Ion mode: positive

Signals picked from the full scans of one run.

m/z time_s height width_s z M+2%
156.963 33 2.9e1 3 - -
149.021 33 2.5e1 4 - -
381.829 34 4.4e1 4 - -
489.738 34 2.7e1 7 - -
100.961 34 3.7e1 4 - -
125.966 35 6.7e1 7 - -
138.972 35 5.6e1 11 - -
188.975 35 3.5e1 10 - -
378.837 35 3.4e1 8 - -
161.969 36 3.6e1 13 - -
300.859 36 2.6e1 5 - -
147.941 36 8.2e1 6 - -
149.024 37 2.8e1 8 - -
380.836 37 7.1e1 7 - -
385.839 37 3.9e1 8 - -
177.053 37 3.6e1 14 - -
185.987 37 3.4e1 4 - -
187.981 37 3.1e1 16 - -
126.969 37 2.7e1 9 - -
146.954 38 3.4e1 4 - -
341.813 38 3.3e1 5 - -
386.841 38 5.0e1 4 - -
297.079 39 7.8e1 8 - -
147.932 39 4.7e1 7 - -
340.814 39 2.5e1 4 - -
281.049 39 5.4e1 20 - -
138.974 39 3.8e1 4 - -
161.970 39 2.8e1 3 - -
100.956 40 2.5e1 5 - -
144.961 40 3.1e1 2 - -
418.873 42 7.8e1 5 - -
302.894 42 6.7e1 3 - -
687.803 43 1.0e2 3 - -
402.893 43 9.0e1 3 - -
428.892 43 8.7e1 3 - -
690.782 43 7.8e1 4 - -
417.871 43 6.8e1 4 - -
542.865 43 6.8e1 4 - -
130.019 43 5.9e1 4 - -
755.764 43 4.5e1 3 - -
907.713 43 3.6e1 3 - -
382.922 43 9.7e1 3 - -
540.871 43 9.4e1 3 - -
427.894 43 8.8e1 4 - -
644.829 43 8.7e1 3 - -
788.755 43 8.2e1 3 - -
446.856 43 8.0e1 3 - -
512.875 43 7.3e1 4 - -
268.942 43 7.1e1 3 - -
719.767 43 7.0e1 3 - -
616.819 43 6.9e1 4 - -
692.778 43 6.6e1 3 - -
152.036 43 6.1e1 4 - -
662.795 43 5.9e1 3 - -
697.774 43 5.4e1 3 - -
747.766 43 5.3e1 3 - -
728.777 43 5.2e1 3 - -
577.819 43 5.2e1 2 - -
810.749 43 5.1e1 3 - -
482.844 43 5.1e1 4 - -
767.752 43 5.0e1 3 - -
813.737 43 4.9e1 3 - -
666.797 43 4.8e1 2 - -
631.797 43 4.8e1 3 - -
850.727 43 4.7e1 2 - -
129.980 43 4.5e1 4 - -
502.849 43 4.4e1 4 - -
636.800 43 4.4e1 3 - -
879.711 43 4.2e1 3 - -
664.796 43 3.7e1 2 - -
749.769 43 3.6e1 4 - -
217.948 43 3.6e1 3 - -
143.996 43 3.6e1 4 - -
575.821 44 1.0e2 3 - -
660.812 44 9.5e1 3 - -
218.909 44 9.5e1 5 - -
384.919 44 8.7e1 4 - -
562.813 44 7.5e1 4 - -
818.749 44 7.2e1 3 - -
790.762 44 7.2e1 4 1 -
646.799 44 6.8e1 3 - -
673.808 44 6.7e1 3 - -
478.822 44 6.6e1 4 - -
738.770 44 6.4e1 3 - -
645.812 44 6.4e1 3 - -
745.773 44 6.1e1 3 - -
834.743 44 5.9e1 4 - -
145.016 44 5.6e1 4 - -
383.920 44 5.6e1 3 - -
514.869 44 5.2e1 4 - -
726.765 44 5.2e1 3 - -
484.852 44 5.2e1 3 - -
764.766 44 5.0e1 3 - -
905.720 44 4.9e1 3 - -
877.738 44 4.8e1 3 - -
597.803 44 4.8e1 3 - -
153.034 44 4.7e1 4 - -
875.728 44 4.7e1 3 - -
854.735 44 4.6e1 3 - -
841.732 44 4.6e1 3 - -
698.782 44 4.5e1 3 - -
733.776 44 4.4e1 2 - -
653.786 44 4.4e1 2 - -
633.799 44 4.3e1 3 - -
110.679 44 4.3e1 3 - -
783.748 44 4.3e1 3 - -
844.736 44 4.3e1 3 - -
809.751 44 4.2e1 4 - -
885.735 44 4.1e1 4 - -
925.706 44 3.7e1 4 - -
594.803 44 3.6e1 3 - -
807.757 44 3.5e1 3 - -
829.733 44 3.5e1 4 - -
547.828 44 3.1e1 3 - -
560.832 44 9.2e1 4 - -
676.789 44 8.1e1 3 - -
608.807 44 8.0e1 3 - -
705.777 44 7.4e1 4 - -
284.920 44 6.8e1 4 - -
170.067 44 6.8e1 4 - -
789.761 44 6.7e1 3 - -
819.752 44 6.6e1 3 - -
722.774 44 5.7e1 2 - -
100.029 44 5.7e1 4 - -
711.773 44 5.7e1 3 - -
348.865 44 5.6e1 4 - -
803.758 44 5.6e1 3 - -
805.743 44 5.2e1 3 - -
617.811 44 5.2e1 3 - -
947.715 44 4.4e1 3 - -
822.737 44 4.4e1 3 - -
826.739 44 4.2e1 3 - -
933.710 44 4.1e1 4 - -
727.767 44 4.0e1 3 - -
699.779 44 3.9e1 3 - -
866.732 44 3.6e1 3 - -
750.766 44 3.4e1 3 - -
991.688 44 2.9e1 3 - -
898.737 45 5.2e1 3 - -
863.719 45 4.5e1 3 - -
757.767 45 4.4e1 3 - -
853.742 45 4.3e1 3 - -
984.527 47 1.0e2 4 - -
1088.463 47 9.1e1 2 - -
1198.438 47 8.8e1 3 - -
1344.363 47 8.4e1 3 - -
1372.348 47 7.7e1 5 - -
1446.325 47 7.3e1 3 - -
1168.441 48 1.0e2 3 - -
1382.346 48 1.0e2 2 - -
1124.456 48 1.0e2 3 - -
422.799 48 9.8e1 2 - -
1053.491 48 8.6e1 3 - -
1200.423 48 8.5e1 3 - -
1286.383 48 8.0e1 3 - -
1464.315 48 7.4e1 3 - -
932.551 48 1.0e2 4 - -
1012.524 48 9.8e1 6 - -
1196.435 48 9.5e1 3 - -
1334.372 48 9.3e1 3 - -
1282.397 48 8.9e1 2 - -
1376.345 48 8.9e1 3 - -
1352.361 48 8.8e1 3 - -
1428.322 48 8.7e1 5 - -
1414.329 48 8.5e1 4 - -
1301.400 48 8.3e1 4 - -
1403.347 48 7.9e1 3 - -
953.538 48 7.0e1 5 - -
1256.399 49 8.2e1 5 - -
1324.386 49 7.9e1 2 - -
1158.465 49 7.4e1 4 - -
1357.345 49 6.6e1 4 - -
322.970 50 8.6e1 5 - -
1335.368 50 8.5e1 3 1 -
1132.538 50 6.5e1 4 - -
829.679 51 1.0e2 3 - -
968.578 51 8.9e1 2 - -
1031.580 51 7.9e1 2 - -
1069.535 51 7.3e1 3 - -
921.497 51 7.1e1 4 - -
627.773 51 6.4e1 3 - -
463.828 51 5.4e1 4 - -
395.053 51 4.1e1 5 - -
625.820 51 4.0e1 4 - -
102.054 51 1.0e2 10 - -
252.972 51 9.0e1 4 - -
919.497 51 7.9e1 3 - -
223.969 51 7.7e1 3 - -
916.623 51 6.4e1 4 - -
186.016 51 5.3e1 4 - -
511.931 51 3.6e1 4 - -
414.742 52 1.0e2 4 - -
454.870 52 3.3e1 5 - -
313.791 52 7.6e1 4 - -
513.116 52 6.2e1 4 - -
908.246 52 3.7e1 3 - -
642.965 53 4.4e1 5 - -
281.049 53 4.1e1 3 - -
353.080 53 5.0e1 4 - -
302.023 54 6.2e1 3 - -
605.015 54 4.9e1 5 - -
281.051 54 4.3e1 5 - -
600.903 55 1.0e2 2 - -
786.884 55 5.6e1 3 - -
1091.917 55 4.8e1 3 - -
149.065 55 2.5e1 6 - -
527.979 55 1.0e2 4 - -
635.880 55 4.1e1 3 - -
282.043 55 2.7e1 4 - -
335.064 55 2.4e1 4 - -
247.042 56 9.9e1 8 - -
991.994 56 7.1e1 2 - -
134.044 56 5.9e1 15 - -
141.017 56 7.7e1 5 - -
179.048 56 6.8e1 8 - -
210.938 56 6.5e1 3 - -
189.037 56 6.1e1 10 - -
115.038 56 3.9e1 7 - -
348.048 57 6.9e1 3 - -
147.930 57 3.5e1 4 - -
143.034 57 2.8e1 11 - -
555.129 58 8.8e1 4 - -
460.196 58 6.4e1 5 - -
652.214 58 3.5e1 3 - -
842.087 58 3.3e1 3 - -
915.038 58 9.1e1 4 - -
871.050 58 8.5e1 4 - -
965.965 58 4.2e1 7 - -
490.016 58 4.2e1 5 - -
127.039 58 4.1e1 13 - -
340.081 58 3.8e1 6 - -
1443.997 58 3.7e1 5 - -
235.992 58 2.6e1 4 - -
584.121 59 9.8e1 4 - -
182.028 59 9.7e1 6 - -
951.995 59 8.7e1 5 - -
958.973 59 8.6e1 6 - -
973.993 59 8.5e1 6 - -
380.077 59 7.7e1 4 - -
325.075 59 7.4e1 4 - -
795.143 59 7.4e1 4 - -
804.120 59 7.2e1 5 - -
899.038 59 7.0e1 4 - -
702.026 59 6.3e1 7 - -
544.118 59 6.3e1 4 - -
681.130 59 6.2e1 4 - -
720.021 59 5.5e1 5 - -
128.051 59 5.4e1 6 - -
674.040 59 5.2e1 7 1 -
400.046 59 4.8e1 5 - -
976.960 59 4.6e1 4 - -
873.046 59 4.1e1 3 - -
641.031 59 3.9e1 7 - -
701.028 59 3.6e1 4 - -
676.018 59 3.5e1 4 - -
276.001 59 3.3e1 4 - -
797.134 59 3.2e1 3 - -
118.031 59 3.2e1 5 - -
953.221 59 3.0e1 4 - -
639.030 59 2.7e1 2 - -
609.064 59 2.6e1 4 - -
933.014 59 1.0e2 4 1 -
704.030 59 8.1e1 6 - -
482.103 59 7.7e1 5 - -
820.104 59 7.4e1 5 - -
822.076 59 7.0e1 3 - -
132.047 59 6.8e1 5 - -
932.010 59 5.9e1 5 - -
594.071 59 5.3e1 6 - -
464.005 59 5.3e1 6 - -
919.022 59 5.2e1 5 - -
332.131 59 4.5e1 5 - -
623.059 59 4.4e1 6 - -
960.980 59 4.1e1 4 - -
591.070 59 4.0e1 6 - -
732.031 59 3.8e1 5 - -
572.095 59 3.8e1 5 - -
124.039 59 3.2e1 3 - -
460.021 60 9.6e1 8 - -
718.020 60 7.0e1 5 - -
928.004 60 3.6e1 5 - -
348.068 60 3.3e1 3 - -
184.018 60 7.6e1 8 - -
494.974 60 6.7e1 5 - -
414.013 60 5.1e1 3 - -
627.996 60 4.8e1 6 - -
594.922 60 4.5e1 4 - -
723.972 60 4.1e1 4 - -
773.928 60 2.4e1 3 - -
496.985 61 6.1e1 6 - -
189.039 61 3.8e1 3 - -
399.137 61 2.7e1 4 - -
178.037 61 3.4e1 5 - -
304.148 62 5.3e1 6 - -
665.947 62 3.9e1 2 - -
335.971 62 2.6e1 3 - -
289.977 62 2.6e1 3 - -
535.055 63 5.3e1 8 - -
343.974 63 4.1e1 5 - -
364.984 63 3.9e1 4 - -
336.973 63 3.1e1 3 - -
366.972 63 4.9e1 3 - -
521.924 63 3.3e1 5 - -
178.035 64 3.8e1 5 - -
445.037 64 3.2e1 5 - -
393.983 64 2.7e1 5 - -
179.052 64 2.7e1 11 - -
172.976 64 4.5e1 8 - -
531.053 64 4.2e1 7 - -
182.965 65 4.2e1 5 - -
429.013 65 3.0e1 5 - -
368.980 65 2.9e1 5 - -
538.879 65 2.4e1 5 - -
245.972 65 2.4e1 6 - -
336.969 65 5.5e1 3 - -
243.972 65 4.7e1 6 - -
371.006 65 3.7e1 10 - -
298.086 65 3.5e1 9 - -
303.995 65 2.8e1 6 - -
411.000 66 4.0e1 9 - -
308.975 66 4.2e1 6 - -
227.980 67 3.3e1 5 - -
113.964 68 5.8e1 26 - -
264.012 68 3.9e1 3 - -
386.836 68 3.1e1 6 - -
385.837 68 2.3e1 8 - -
336.966 69 7.9e1 11 - -
232.975 69 4.6e1 5 - -
243.969 69 4.4e1 7 - -
312.989 69 2.9e1 4 - -
300.933 69 2.5e1 3 - -
540.890 69 2.8e1 4 - -
384.842 69 2.5e1 7 - -
382.975 70 5.6e1 9 - -
250.965 70 4.6e1 4 - -
338.968 70 3.5e1 11 - -
584.875 70 3.5e1 5 - -
171.969 70 3.1e1 2 - -
377.860 70 3.1e1 3 - -
627.976 70 2.5e1 4 - -
238.947 70 7.7e1 6 - -
321.956 70 7.3e1 7 - -
328.962 70 6.1e1 9 - -
317.964 70 6.0e1 6 - -
169.973 70 5.9e1 6 - -
394.986 70 5.2e1 10 - -
449.846 70 4.4e1 5 - -
264.958 70 3.2e1 11 - -
265.015 70 3.2e1 7 - -
586.867 70 2.9e1 6 - -
398.985 71 9.8e1 8 - -
364.976 71 9.4e1 5 - -
234.953 71 5.3e1 8 - -
446.846 71 4.8e1 5 - -
327.963 71 4.6e1 8 - -
451.846 71 4.2e1 5 - -
393.976 71 3.8e1 6 - -
227.977 71 3.1e1 4 - -
252.963 71 2.8e1 9 - -
294.953 71 2.6e1 6 - -
149.932 71 3.5e1 20 - -
157.012 71 3.1e1 26 - -
335.972 71 2.5e1 3 - -
190.948 72 5.3e1 10 - -
189.960 72 3.5e1 3 - -
264.015 72 3.5e1 4 - -
496.856 72 2.6e1 5 - -
494.854 72 2.6e1 3 - -
213.963 72 2.4e1 6 - -
490.865 72 3.9e1 4 - -
303.931 72 2.5e1 8 - -
383.838 72 2.3e1 5 - -
147.937 73 5.3e1 7 - -
508.849 73 2.8e1 7 - -
126.967 73 2.7e1 3 - -
368.971 74 6.9e1 9 - -
129.018 74 4.5e1 10 - -
189.039 74 3.1e1 5 - -
456.997 74 2.6e1 5 - -
271.973 74 9.4e1 7 - -
378.977 74 6.0e1 5 - -
149.934 74 4.3e1 6 - -
298.083 74 4.0e1 2 - -
178.038 74 2.8e1 5 - -
157.977 74 2.7e1 3 - -
299.076 74 2.6e1 5 - -
469.008 74 2.6e1 7 - -
463.903 74 2.5e1 5 - -
408.990 75 1.0e2 3 1 50
278.963 75 8.5e1 6 - -
158.963 75 6.1e1 5 - -
376.974 75 4.4e1 4 - -
223.063 75 4.4e1 23 - -
247.038 75 4.3e1 4 - -
440.995 75 3.8e1 4 - -
270.975 75 2.8e1 3 - -
113.021 75 2.7e1 6 - -
436.996 75 2.5e1 6 - -
312.977 75 3.1e1 4 - -
294.964 75 2.6e1 4 - -
